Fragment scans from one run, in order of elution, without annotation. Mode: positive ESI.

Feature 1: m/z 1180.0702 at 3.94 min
big peaks (>30%): 259.059 943.992
mid-size peaks (10-30%): 94.979 459.866 782.138 260.068 883.770 173.939 226.959 413.281

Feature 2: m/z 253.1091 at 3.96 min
big peaks (>30%): 170.049 153.022 142.138
mid-size peaks (10-30%): 172.043 128.025 178.013 125.105 167.128 100.115 195.033

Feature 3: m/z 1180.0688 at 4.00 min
big peaks (>30%): 259.058 943.982
mid-size peaks (10-30%): 73.958 260.068 492.770 1031.786 261.085 259.132 870.836 1065.688

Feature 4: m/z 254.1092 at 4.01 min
big peaks (>30%): 170.047 155.026 117.139 213.163 173.205 223.137 153.019 200.933 222.130 110.080

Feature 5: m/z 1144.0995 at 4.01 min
big peaks (>30%): 223.094 821.690 964.766 152.129 646.456 741.182 782.595 768.538 876.230
mid-size peaks (10-30%): 483.798

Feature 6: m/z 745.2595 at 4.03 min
big peaks (>30%): 384.126
mid-size peaks (10-30%): 385.135 452.182 216.056 479.901 452.825 54.036 344.039 536.964 534.563

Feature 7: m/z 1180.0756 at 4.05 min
big peaks (>30%): 259.057
mid-size peaks (10-30%): 261.066 943.993 99.092 257.112 980.388 256.765 54.993 783.530 722.316

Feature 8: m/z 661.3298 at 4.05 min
big peaks (>30%): 384.121 260.124 385.128
mid-size peaks (10-30%): 386.126 261.128 81.944 146.995 177.058 309.193 327.850

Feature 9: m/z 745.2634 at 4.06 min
big peaks (>30%): 384.121 385.122 260.127
mid-size peaks (10-30%): 386.117 228.095 207.004 517.758 240.199 400.845 446.822

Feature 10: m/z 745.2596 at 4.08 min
big peaks (>30%): 384.121
mid-size peaks (10-30%): 386.124 385.132 230.055 600.968 203.057 383.745 260.128 496.266 286.873

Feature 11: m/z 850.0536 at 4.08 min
big peaks (>30%): 808.009 808.985 441.650 399.082 378.868 693.992
mid-size peaks (10-30%): 823.905 175.950 655.953 342.384

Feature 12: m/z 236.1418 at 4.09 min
big peaks (>30%): 142.121 136.052
mid-size peaks (10-30%): 143.124 177.032 142.086 156.973 101.954 105.068 131.092 142.145

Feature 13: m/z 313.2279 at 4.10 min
big peaks (>30%): 167.083 185.123 198.130 165.073 313.226 184.106 152.057 168.085 239.104 268.207

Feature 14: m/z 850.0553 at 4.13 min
big peaks (>30%): 808.005 675.973
mid-size peaks (10-30%): 319.931 328.947 476.724 457.097 594.792 625.746 808.991 518.715

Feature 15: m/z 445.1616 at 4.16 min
big peaks (>30%): 278.056 428.136 147.087 410.132 201.053 267.072 154.048 172.070 212.084 165.997

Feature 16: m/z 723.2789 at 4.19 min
big peaks (>30%): 362.142 208.078 363.144 165.035
mid-size peaks (10-30%): 137.007
small peaks (<10%): 209.080 238.141 166.037 364.145 130.953

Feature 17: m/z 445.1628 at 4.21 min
big peaks (>30%): 428.133 410.119 429.134 321.074 193.073 243.101 98.065 178.143 193.012 385.178

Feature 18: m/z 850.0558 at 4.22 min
big peaks (>30%): 808.000 808.993 443.012 611.967 583.973 669.013 175.974 421.843 756.389 521.844

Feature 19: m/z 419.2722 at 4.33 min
big peaks (>30%): 158.117 116.069 116.108
mid-size peaks (10-30%): 245.141 125.094 401.232 195.136 98.096 296.198 391.091

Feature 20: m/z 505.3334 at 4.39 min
big peaks (>30%): 505.335
mid-size peaks (10-30%): 412.032 399.961 490.414 156.951 210.080 374.434 390.788 174.123 361.931

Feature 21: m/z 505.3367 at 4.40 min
big peaks (>30%): 505.335
small peaks (<10%): 170.099 318.914 446.238 236.138 463.759 435.964 280.131 399.743 127.883

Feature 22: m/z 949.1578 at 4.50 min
big peaks (>30%): 410.055 241.032 396.039 139.032 214.057
mid-size peaks (10-30%): 170.026 167.028 211.033 429.081 178.997

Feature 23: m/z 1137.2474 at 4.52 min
big peaks (>30%): 580.112
mid-size peaks (10-30%): 581.114 450.050 374.035 582.099 346.040 232.002 451.048 266.052 433.037

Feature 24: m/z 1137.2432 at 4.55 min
big peaks (>30%): 580.112 581.103 418.025 686.046 450.059 100.940 198.870 296.111
mid-size peaks (10-30%): 971.386 386.961

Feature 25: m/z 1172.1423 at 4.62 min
big peaks (>30%): 251.125
mid-size peaks (10-30%): 252.131 944.010 250.173 63.946
small peaks (<10%): 218.850 167.065 651.806 658.306 988.645

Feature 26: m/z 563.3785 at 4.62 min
big peaks (>30%): 563.376
mid-size peaks (10-30%): 553.714 227.052 159.075
small peaks (<10%): 492.386 173.991 197.017 326.120 337.101 128.005

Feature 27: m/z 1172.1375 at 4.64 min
big peaks (>30%): 251.124 252.128
mid-size peaks (10-30%): 944.001 580.094 922.091 504.834 634.935 267.095 796.256 155.049

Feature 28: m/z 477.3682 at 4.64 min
big peaks (>30%): 250.176
mid-size peaks (10-30%): 251.181 266.149 197.979 304.139 136.072 44.997 263.018 122.944 125.000

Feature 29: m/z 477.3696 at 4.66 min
big peaks (>30%): 250.177 251.185
mid-size peaks (10-30%): 111.984 341.721 259.032 248.088 251.116 210.126 238.011 227.013

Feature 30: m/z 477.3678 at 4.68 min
big peaks (>30%): 250.179
mid-size peaks (10-30%): 251.181 184.027 252.190
small peaks (<10%): 168.042 183.027 249.162 129.998 369.062 206.902

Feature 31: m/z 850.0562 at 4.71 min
big peaks (>30%): 808.001 185.952 809.004 256.899 352.986 342.914 505.724 451.949 573.993
mid-size peaks (10-30%): 518.865

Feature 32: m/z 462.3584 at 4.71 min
big peaks (>30%): 219.169 362.276 363.279 259.990 102.087 272.144 239.786 251.186 364.267 239.096

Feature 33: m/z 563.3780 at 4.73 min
big peaks (>30%): 563.374
mid-size peaks (10-30%): 395.971 197.033 383.056 228.100 265.014 284.146 346.854 156.951 268.055

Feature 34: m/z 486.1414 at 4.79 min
big peaks (>30%): 163.019 164.029 153.057
mid-size peaks (10-30%): 139.017 135.019 137.001 131.048 236.125 111.023 361.124

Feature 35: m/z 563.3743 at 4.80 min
big peaks (>30%): 563.376 561.357 522.471 154.990 180.785 427.268 403.124 260.931 313.066
mid-size peaks (10-30%): 398.319

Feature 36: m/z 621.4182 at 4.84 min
big peaks (>30%): 621.416
mid-size peaks (10-30%): 504.691 269.204 47.011 250.184 324.139 322.007 616.248
small peaks (<10%): 290.995 251.019

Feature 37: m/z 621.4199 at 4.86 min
big peaks (>30%): 621.417
small peaks (<10%): 291.000 347.956 293.192 455.472 192.034 286.874 358.347 563.953 109.967

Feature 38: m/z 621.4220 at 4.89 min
big peaks (>30%): 621.417
small peaks (<10%): 389.263 158.970 291.004 229.114 498.092 359.259 293.021 399.782 619.816

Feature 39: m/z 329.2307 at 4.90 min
big peaks (>30%): 156.941 203.892 140.154 243.048 185.898 139.049 326.220 282.190 136.063 194.883

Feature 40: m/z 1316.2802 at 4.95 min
big peaks (>30%): 395.268 413.271 904.552
mid-size peaks (10-30%): 939.622 943.973 1006.579 397.303 663.469 384.104 391.713

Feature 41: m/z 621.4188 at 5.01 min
big peaks (>30%): 621.414 619.402
mid-size peaks (10-30%): 359.187 317.132 317.104 475.894 487.808 338.352 132.995 452.919

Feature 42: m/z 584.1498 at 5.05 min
big peaks (>30%): 178.007 219.034 168.024 152.027 236.022 180.020 125.016 150.009 170.028 196.015

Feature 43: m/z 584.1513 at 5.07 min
big peaks (>30%): 178.007 152.026 236.031 150.014 192.049 182.038 235.031 170.025 196.021 345.037

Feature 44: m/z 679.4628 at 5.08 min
big peaks (>30%): 679.462
mid-size peaks (10-30%): 473.262 490.894 442.722
small peaks (<10%): 263.012 446.121 517.216 207.025 235.023 305.829

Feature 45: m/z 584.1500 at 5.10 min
big peaks (>30%): 178.006 235.024 207.033 152.028 151.019 180.020 179.009 182.037 165.031 206.026

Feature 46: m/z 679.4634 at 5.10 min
big peaks (>30%): 679.458
small peaks (<10%): 415.141 587.191 648.665 318.932 544.494 561.889 320.309 262.151 677.451

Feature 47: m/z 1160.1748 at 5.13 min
big peaks (>30%): 239.163
mid-size peaks (10-30%): 239.093 240.159 505.049 161.173 185.160 944.999 237.165 107.963 240.085

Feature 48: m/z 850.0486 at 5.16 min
big peaks (>30%): 807.996 809.003
mid-size peaks (10-30%): 808.310 631.695 287.201 654.319 249.885 663.772 676.008 303.124

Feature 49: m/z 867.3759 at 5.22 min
big peaks (>30%): 453.164 454.172
mid-size peaks (10-30%): 455.165
small peaks (<10%): 437.195 456.180 392.257 453.232 438.216 453.681 437.245

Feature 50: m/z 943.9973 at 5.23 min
big peaks (>30%): 437.200 943.993 246.773 332.208 395.227 408.344 438.190 820.014 434.946 439.197

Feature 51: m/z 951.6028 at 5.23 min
big peaks (>30%): 437.192
mid-size peaks (10-30%): 439.199 438.194
small peaks (<10%): 277.230 176.185 437.113 179.047 254.220 474.851 713.911

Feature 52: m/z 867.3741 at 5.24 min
big peaks (>30%): 453.165 454.169
mid-size peaks (10-30%): 455.174
small peaks (<10%): 456.176 173.069 407.034 492.955 780.959 268.724 338.868

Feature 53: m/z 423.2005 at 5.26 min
big peaks (>30%): 423.196 126.960
mid-size peaks (10-30%): 326.864 187.113 226.968 158.994 282.281 244.879 230.022 348.432

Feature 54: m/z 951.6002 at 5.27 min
big peaks (>30%): 437.192 438.191
mid-size peaks (10-30%): 537.395 304.133 183.032 375.297 396.042 730.799 209.008 256.137

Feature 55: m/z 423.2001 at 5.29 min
big peaks (>30%): 423.201
mid-size peaks (10-30%): 245.874 205.025 181.123 271.714 191.034 329.088 298.893 295.178 339.187

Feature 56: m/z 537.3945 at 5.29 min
big peaks (>30%): 537.396
mid-size peaks (10-30%): 122.003 512.001 131.035 296.716 237.155 249.171 403.112 250.184 432.894

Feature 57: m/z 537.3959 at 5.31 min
big peaks (>30%): 537.392 171.011 341.011 250.924 152.999 319.981 342.240 364.043 438.382 397.926

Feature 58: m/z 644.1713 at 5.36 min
big peaks (>30%): 156.011 211.021 125.005 225.035 210.019 126.010 193.011 263.022 140.022 181.020

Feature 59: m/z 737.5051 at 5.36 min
big peaks (>30%): 737.502
mid-size peaks (10-30%): 437.201
small peaks (<10%): 419.903 454.806 171.136 447.876 264.075 259.900 341.251 714.119

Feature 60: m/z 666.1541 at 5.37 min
big peaks (>30%): 335.023 437.191 337.015 493.000 393.030 363.383 336.016 172.044 248.988 496.143

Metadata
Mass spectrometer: maXis
Run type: standard
Dose: 10 µM
Extract: methanol
Title: NIH Pharmacologically Active Library
Accession: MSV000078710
